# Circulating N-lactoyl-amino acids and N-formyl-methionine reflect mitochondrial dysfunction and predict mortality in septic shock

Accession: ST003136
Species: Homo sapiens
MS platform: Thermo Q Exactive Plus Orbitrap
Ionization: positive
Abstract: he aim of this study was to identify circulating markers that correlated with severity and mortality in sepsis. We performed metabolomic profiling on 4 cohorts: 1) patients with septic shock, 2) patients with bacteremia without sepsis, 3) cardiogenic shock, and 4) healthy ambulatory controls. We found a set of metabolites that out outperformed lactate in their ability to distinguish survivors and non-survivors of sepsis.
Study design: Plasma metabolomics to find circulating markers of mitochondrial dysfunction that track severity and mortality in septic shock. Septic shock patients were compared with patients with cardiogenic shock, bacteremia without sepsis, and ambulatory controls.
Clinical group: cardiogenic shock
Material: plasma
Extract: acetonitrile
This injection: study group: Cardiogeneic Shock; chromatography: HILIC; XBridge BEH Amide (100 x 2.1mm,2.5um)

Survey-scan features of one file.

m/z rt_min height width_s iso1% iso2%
107.060 1.40 6.6e6 6 - -
88.076 1.42 4.9e6 5 - -
90.091 1.42 2.2e6 5 - -
254.060 1.44 1.7e9 5 10 4
299.117 1.44 8.0e7 3 12 4
163.133 1.44 5.8e7 3 - -
276.041 1.44 5.5e7 3 9 4
317.096 1.44 2.9e7 3 16 -
156.011 1.44 1.7e7 5 5 -
292.015 1.44 1.4e7 3 - -
108.044 1.44 8.4e6 3 - -
107.070 1.44 8.2e6 3 - -
585.270 1.44 6.9e6 3 - -
312.112 1.44 5.7e6 3 - -
93.057 1.44 3.4e6 5 - -
160.087 1.44 1.6e6 5 - -
285.124 1.44 1.4e6 3 - -
255.057 1.46 9.4e6 5 - -
232.027 1.46 5.5e6 5 - -
86.950 1.46 4.7e6 3 - -
295.086 1.46 4.5e6 5 - -
830.569 1.46 3.1e6 5 46 -
190.098 1.46 2.3e6 5 - -
581.239 1.46 2.1e6 5 - -
87.061 1.46 2.0e6 9 - -
790.574 1.46 1.5e6 5 49 -
806.570 1.48 8.3e7 6 49 -
808.584 1.48 7.1e7 7 47 -
834.600 1.48 1.9e7 6 50 -
794.605 1.48 1.3e7 6 49 25
832.585 1.48 8.9e6 5 57 -
766.574 1.48 7.5e6 6 47 -
792.590 1.48 4.1e6 6 57 -
818.605 1.48 2.6e6 5 59 -
820.621 1.48 2.4e6 5 51 -
90.176 1.48 2.0e6 3 - -
804.553 1.48 1.9e6 6 52 -
820.584 1.48 1.7e6 6 54 -
822.636 1.48 1.6e6 6 47 19
782.570 1.50 2.9e8 7 48 24
